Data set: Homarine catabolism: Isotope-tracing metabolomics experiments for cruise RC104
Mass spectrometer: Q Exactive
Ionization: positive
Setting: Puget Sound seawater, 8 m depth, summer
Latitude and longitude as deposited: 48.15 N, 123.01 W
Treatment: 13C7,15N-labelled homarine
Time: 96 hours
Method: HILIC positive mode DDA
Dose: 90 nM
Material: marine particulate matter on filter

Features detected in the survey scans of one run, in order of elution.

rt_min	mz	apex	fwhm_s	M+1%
0.41	83.056	9.5e3	9	-
0.68	165.068	2.7e4	14	-
0.68	94.547	1.5e4	43	-
0.80	165.068	2.2e4	9	-
0.93	94.546	2.2e4	19	-
1.12	215.089	1.2e4	80	-
1.15	94.547	1.3e4	25	-
1.17	756.493	2.1e4	10	40
1.20	804.493	1.7e4	10	49
1.22	384.772	9.2e3	7	-
1.25	622.307	1.9e4	18	39
1.27	640.317	3.5e4	19	35
1.27	522.294	8.9e3	12	-
1.27	124.044	8.7e3	22	-
1.32	432.238	4.6e4	24	23
1.32	464.213	1.8e4	24	-
1.32	243.684	1.2e4	19	-
1.35	415.211	2.6e4	25	22
1.35	396.295	2.0e4	28	-
1.35	460.269	1.7e4	18	33
1.35	165.070	1.4e4	44	-
1.35	293.191	1.1e4	15	-
1.37	450.233	5.2e4	35	-
1.37	500.379	2.1e4	28	-
1.37	344.170	1.7e4	24	-
1.37	596.328	1.6e4	25	-
1.37	742.385	1.1e4	15	-
1.37	473.265	9.6e3	10	-
1.39	436.217	2.5e4	31	-
1.39	586.270	1.7e4	22	-
1.42	514.286	5.7e4	31	29
1.42	243.183	4.3e4	31	-
1.42	442.337	3.7e4	32	-
1.42	336.253	3.2e4	18	-
1.42	365.200	1.4e4	19	-
1.42	406.295	1.2e4	12	-
1.44	269.211	1.3e4	13	-
1.44	654.333	1.2e4	16	-
1.44	284.149	9.6e3	9	-
1.44	525.274	9.2e3	16	-
1.44	670.364	8.9e3	15	-
1.47	409.226	1.7e4	28	-
1.47	312.253	1.7e4	15	-
1.47	297.206	1.7e4	15	-
1.47	594.312	9.5e3	15	-
1.49	378.264	8.1e4	22	27
1.49	334.237	2.8e4	21	-
1.49	422.290	2.2e4	21	-
1.49	275.200	2.1e4	18	-
1.49	322.174	1.3e4	9	-
1.49	348.217	1.1e4	10	-
1.49	314.269	1.0e4	12	-
1.49	279.195	1.0e4	9	-
1.52	308.222	7.8e4	15	-
1.52	524.270	4.1e4	41	-
1.52	310.237	3.5e4	15	-
1.52	255.174	2.5e4	19	-
1.52	367.269	2.0e4	25	-
1.52	359.221	1.3e4	13	-
1.54	350.232	5.0e4	18	-
1.54	249.185	4.7e4	21	-
1.54	249.206	4.2e4	24	-
1.54	338.144	3.8e4	12	-
1.54	348.201	3.1e4	50	-
1.54	338.217	2.6e4	28	-
1.54	274.188	2.3e4	19	-
1.54	357.203	2.1e4	18	-
1.54	309.206	1.9e4	21	-
1.54	376.248	1.7e4	25	-
1.54	173.132	1.3e4	7	-
1.54	380.207	1.2e4	13	-
1.57	265.180	7.9e4	22	24
1.57	287.164	7.3e4	19	19
1.57	267.195	6.6e4	24	21
1.57	326.253	6.0e4	24	-
1.57	366.227	5.9e4	29	23
1.57	496.275	4.0e4	18	-
1.57	293.211	2.5e4	28	-
1.57	275.164	2.2e4	19	-
1.57	406.243	1.5e4	19	-
1.57	478.264	1.5e4	18	-
1.57	338.232	1.5e4	16	-
1.57	610.307	1.4e4	21	-
1.57	213.127	1.3e4	10	-
1.57	301.179	1.3e4	10	-
1.59	330.263	7.1e4	18	-
1.59	324.238	6.7e4	24	-
1.59	307.190	6.5e4	32	-
1.59	189.127	3.6e4	32	-
1.59	227.143	3.0e4	29	-
1.59	434.238	2.4e4	26	-
1.59	266.232	2.2e4	25	-
1.59	392.243	2.1e4	21	-
1.59	251.046	1.5e4	6	-
1.62	304.175	6.4e4	27	-
1.62	370.207	6.4e4	19	-
1.62	305.175	4.6e4	31	-
1.62	175.112	4.2e4	40	-
1.62	452.249	4.1e4	34	-
1.62	347.185	4.0e4	38	-
1.62	303.157	3.3e4	18	-
1.62	406.207	3.0e4	32	-
1.62	538.286	2.5e4	31	-
1.62	552.301	2.4e4	41	-
1.62	211.133	2.2e4	37	-
1.62	438.285	2.2e4	29	-
1.62	408.238	2.1e4	26	-
1.62	612.322	2.1e4	32	-
1.62	338.253	1.9e4	29	-
1.62	410.202	1.5e4	12	-
1.62	640.354	1.5e4	24	-
1.62	404.227	1.4e4	12	-
1.64	119.086	6.7e4	43	-
1.64	349.200	6.7e4	37	26
1.64	276.144	6.0e4	27	-
1.64	223.133	4.7e4	34	-
1.64	297.185	3.7e4	31	-
1.64	510.291	3.6e4	28	-
1.64	159.117	3.2e4	29	-
1.64	143.085	3.0e4	37	-
1.64	312.217	2.5e4	32	-
1.64	171.117	2.3e4	40	-
1.64	332.170	2.3e4	54	-
1.64	378.212	2.0e4	37	-
1.64	169.101	1.9e4	34	-
1.64	512.270	1.8e4	28	-
1.64	510.254	1.8e4	28	-
1.64	141.070	1.6e4	18	-
1.64	293.174	1.6e4	21	-
1.66	340.196	6.4e4	22	-
1.66	177.127	3.3e4	40	-
1.66	373.198	3.0e4	23	-
1.66	215.143	2.9e4	44	-
1.66	317.159	2.8e4	21	-
1.66	396.222	2.8e4	28	-
1.66	295.154	2.4e4	15	-
1.66	380.191	2.3e4	22	-
1.66	201.127	2.2e4	32	-
1.66	115.076	2.1e4	27	-
1.66	400.269	1.9e4	34	-
1.66	308.206	1.8e4	19	-
1.66	235.169	1.7e4	12	-
1.66	424.217	1.6e4	9	-
1.66	273.148	1.5e4	19	-
1.69	352.196	8.1e4	21	-
1.69	233.153	6.3e4	37	-
1.69	410.253	6.2e4	32	27
1.69	287.112	4.9e4	22	-
1.69	231.138	4.5e4	35	-
1.69	251.185	4.4e4	21	-
1.69	397.277	4.4e4	24	-
1.69	165.091	4.4e4	54	-
1.69	281.174	4.2e4	26	-
1.69	241.107	4.2e4	29	-
1.69	324.201	4.1e4	32	-
1.69	259.117	3.7e4	31	-
1.69	452.212	3.3e4	28	-
1.69	482.259	3.2e4	32	-
1.69	137.096	3.1e4	47	-
1.69	424.305	2.8e4	26	-
1.69	326.196	2.7e4	38	-
1.69	290.196	2.6e4	32	-
1.69	528.265	2.5e4	22	-
1.69	298.165	2.2e4	35	-
1.69	243.138	2.1e4	28	-
1.69	133.064	2.1e4	50	-
1.69	243.123	2.0e4	28	-
1.69	200.164	2.0e4	19	-
1.69	149.060	1.9e4	27	-
1.69	371.183	1.9e4	21	-
1.69	229.159	1.9e4	18	-
1.69	372.238	1.9e4	22	-
1.69	340.233	1.8e4	21	-
1.69	312.165	1.7e4	15	-
1.69	464.249	1.7e4	26	-
1.69	263.128	1.6e4	19	-
1.69	253.143	1.6e4	21	-
1.69	214.144	1.5e4	12	-
1.69	362.217	1.4e4	13	-
1.72	316.212	7.8e4	25	-
1.72	311.221	6.8e4	21	-
1.72	109.065	5.6e4	38	-
1.72	249.148	5.2e4	31	-
1.72	290.159	5.1e4	29	-
1.72	179.107	4.6e4	34	-
1.72	294.191	4.4e4	22	-
1.72	426.248	4.2e4	37	-
1.72	313.180	4.2e4	26	-
1.72	121.101	4.2e4	40	-
1.72	147.080	4.1e4	48	-
1.72	145.101	4.0e4	37	-
1.72	270.191	3.8e4	16	-
1.72	107.086	3.6e4	57	-
1.72	368.228	3.5e4	21	-
1.72	306.191	3.3e4	29	-
1.72	163.112	3.2e4	40	-
1.72	460.276	3.1e4	22	-
1.72	366.175	3.0e4	35	-
1.72	303.143	3.0e4	31	-
1.72	308.170	2.9e4	20	-
1.72	223.096	2.7e4	42	-
1.72	389.193	2.6e4	38	-
1.72	319.190	2.3e4	31	-
1.72	254.159	2.2e4	12	-
1.72	506.299	2.2e4	22	-
1.72	183.117	2.1e4	31	-
1.72	268.175	2.0e4	9	-
1.72	242.175	2.0e4	23	-
1.72	305.159	1.9e4	9	-
1.72	251.164	1.9e4	35	-
1.72	398.253	1.7e4	22	-
1.72	225.148	1.7e4	32	-
1.72	286.201	1.6e4	7	-
1.72	185.132	1.6e4	34	-
1.72	73.065	1.5e4	12	-
1.74	117.070	6.4e4	41	-
1.74	131.086	6.1e4	38	-
1.74	149.096	5.1e4	44	-
1.74	183.101	4.9e4	32	-
1.74	422.238	4.6e4	26	-
1.74	292.175	4.6e4	26	-
1.74	480.244	4.1e4	29	-
1.74	330.227	3.9e4	22	-
1.74	352.160	3.2e4	29	-
1.74	284.185	3.2e4	45	-
1.74	366.212	3.1e4	23	-
1.74	149.117	2.9e4	19	-
1.74	115.054	2.8e4	40	-
1.74	261.133	2.6e4	22	-
1.74	314.217	2.2e4	23	-
1.74	336.201	2.1e4	32	-
1.74	372.222	2.1e4	12	-
1.74	229.143	2.1e4	18	-
1.74	241.143	2.0e4	28	-
1.74	335.221	2.0e4	34	-
1.74	173.096	1.9e4	32	-
1.74	354.191	1.8e4	32	-
1.74	412.217	1.7e4	9	-
1.74	321.154	1.7e4	6	-
1.74	356.243	1.6e4	21	-
1.74	420.222	1.5e4	24	-
1.76	394.207	5.5e4	26	-
1.76	219.138	4.6e4	28	-
1.76	426.233	4.3e4	20	-
1.76	163.075	4.1e4	31	-
1.76	239.128	4.0e4	47	-
1.76	398.202	3.8e4	23	-
1.76	111.044	3.7e4	31	-
1.76	300.203	3.1e4	21	-
1.76	237.148	2.9e4	29	-
1.76	155.107	2.9e4	51	-
1.76	157.101	2.8e4	38	-
1.76	259.169	2.8e4	37	-
1.76	135.117	2.5e4	32	-
1.76	113.060	2.5e4	60	-
1.76	214.180	2.3e4	45	-
1.76	428.212	2.2e4	16	-
1.76	556.296	2.1e4	28	-
1.76	203.143	2.1e4	21	-
1.76	476.306	2.0e4	16	-
1.76	416.249	1.9e4	9	-
1.76	123.117	1.8e4	28	-
1.76	283.154	1.7e4	37	-
1.76	281.190	1.7e4	9	-
1.76	155.085	1.4e4	24	-
1.79	135.080	5.3e4	41	-
1.79	382.222	4.5e4	35	-
1.79	267.159	3.7e4	24	-
1.79	147.117	3.6e4	37	-
1.79	328.196	3.6e4	19	-
1.79	216.196	3.5e4	26	-
1.79	210.170	2.9e4	22	-
1.79	207.138	2.7e4	37	-
1.79	358.243	2.6e4	16	-
1.79	128.062	2.3e4	35	-
1.79	229.122	2.0e4	34	-
1.81	406.189	7.1e4	15	-
1.81	340.211	6.4e4	34	-
1.81	418.246	5.7e4	18	-
1.81	193.143	5.7e4	16	-
1.81	95.050	4.2e4	62	-
1.81	432.280	4.0e4	19	-
1.81	129.070	3.9e4	44	-
1.81	462.272	3.8e4	22	-
1.81	227.128	3.5e4	29	-
1.81	247.133	3.4e4	26	-
1.81	203.106	2.9e4	59	-
1.81	246.243	2.5e4	26	-
1.81	101.060	2.4e4	31	-
1.81	401.236	2.2e4	35	-
1.81	342.191	2.1e4	36	-
1.81	329.174	2.0e4	45	-
1.81	291.143	1.6e4	6	-
1.84	354.175	5.8e4	23	-
1.84	187.096	5.7e4	20	-
1.84	133.101	5.0e4	35	-
1.84	398.217	4.4e4	40	-
1.84	441.343	4.2e4	23	-
1.84	278.159	3.7e4	35	-
1.84	209.117	3.0e4	38	-
1.84	81.070	2.5e4	57	-
1.84	141.091	2.1e4	31	-
1.84	187.112	2.0e4	37	-
1.84	296.185	1.9e4	23	-
1.84	323.184	1.9e4	32	-
1.84	269.138	1.8e4	12	-
1.84	310.201	1.7e4	10	-
1.84	458.238	1.6e4	25	-
1.84	516.280	1.4e4	10	-
1.86	97.065	5.2e4	44	-
1.86	276.180	3.7e4	25	-
1.86	326.181	3.1e4	20	-
1.86	413.272	3.1e4	41	-
1.86	385.241	2.9e4	35	-
1.86	294.154	2.6e4	32	-
1.86	167.070	2.5e4	53	-
1.86	265.143	2.4e4	38	-
1.86	169.122	2.3e4	29	-
1.86	314.159	1.9e4	41	-
1.86	222.133	1.9e4	18	-
1.86	358.258	1.9e4	24	-
1.86	312.201	1.8e4	10	-
1.86	151.112	1.7e4	37	-
1.89	404.173	5.9e4	13	-
1.89	327.201	5.0e4	16	-
1.89	196.169	4.7e4	28	-
1.89	356.206	4.7e4	53	-
1.89	117.055	4.2e4	22	-
1.89	184.169	3.8e4	33	-
1.89	248.149	3.6e4	16	-
1.89	171.138	3.1e4	22	-
1.89	225.112	3.0e4	28	-
1.89	272.185	2.8e4	39	-
1.89	312.180	2.7e4	56	-
1.89	235.133	2.4e4	32	-
1.89	171.101	2.4e4	38	-
1.89	237.112	2.2e4	25	-
1.89	258.133	2.2e4	25	-
1.89	352.223	2.1e4	12	-
1.89	321.206	2.0e4	29	-
1.89	227.139	1.9e4	13	-
1.89	273.228	1.7e4	9	-
1.89	127.112	1.5e4	16	-
1.91	272.149	4.3e4	18	-
1.91	191.107	3.7e4	45	-
1.91	295.158	3.7e4	16	-
1.91	181.122	3.2e4	45	-
1.91	442.243	3.1e4	44	-
1.91	328.211	2.5e4	37	-
1.91	271.165	2.5e4	33	-
1.91	125.096	2.2e4	54	-
1.91	250.165	2.0e4	25	-
1.91	376.196	1.9e4	47	-
1.91	456.295	1.8e4	7	-
1.91	382.207	1.8e4	23	-
1.91	436.217	1.7e4	23	-
1.91	242.138	1.6e4	7	-
1.93	428.264	7.4e4	39	-
1.93	215.128	3.6e4	18	-
1.93	316.223	2.1e4	13	-
1.93	442.228	1.9e4	18	-
1.93	297.169	1.8e4	20	-
1.96	296.170	6.5e4	20	-
1.96	260.185	4.8e4	13	-
1.96	218.211	4.5e4	28	-
1.96	268.139	4.5e4	20	-
1.96	236.113	4.2e4	20	-
1.96	264.144	3.7e4	34	-
1.96	209.138	2.4e4	36	-
1.96	231.006	2.2e4	20	-
1.96	143.107	2.1e4	23	-
1.96	195.138	1.9e4	37	-
1.96	255.123	1.8e4	26	-
1.96	163.123	1.6e4	17	-
1.98	534.291	4.8e4	33	-
1.98	329.243	3.8e4	15	-
1.98	158.117	2.8e4	41	-
1.98	185.117	2.2e4	28	-
1.98	182.117	2.1e4	44	-
1.98	348.165	1.9e4	17	-
1.98	168.102	1.7e4	20	-
2.01	167.107	5.8e4	26	-
2.01	251.131	4.8e4	15	-
2.01	259.165	3.6e4	15	-
2.01	174.149	3.6e4	28	-
2.01	430.228	2.8e4	20	-
2.01	116.107	2.2e4	23	-
2.01	139.112	1.9e4	20	-
2.01	356.170	1.7e4	13	-
2.01	208.169	1.6e4	36	-
2.03	257.149	2.5e4	26	-
2.03	344.206	2.2e4	44	-
2.03	340.761	2.1e4	26	-
2.03	201.112	2.0e4	22	-
2.03	180.102	1.7e4	41	-
2.03	192.159	1.7e4	13	-
2.03	360.201	1.5e4	16	-
2.03	405.188	1.5e4	17	-
2.06	396.801	7.1e4	33	51
2.06	343.295	6.9e4	29	22
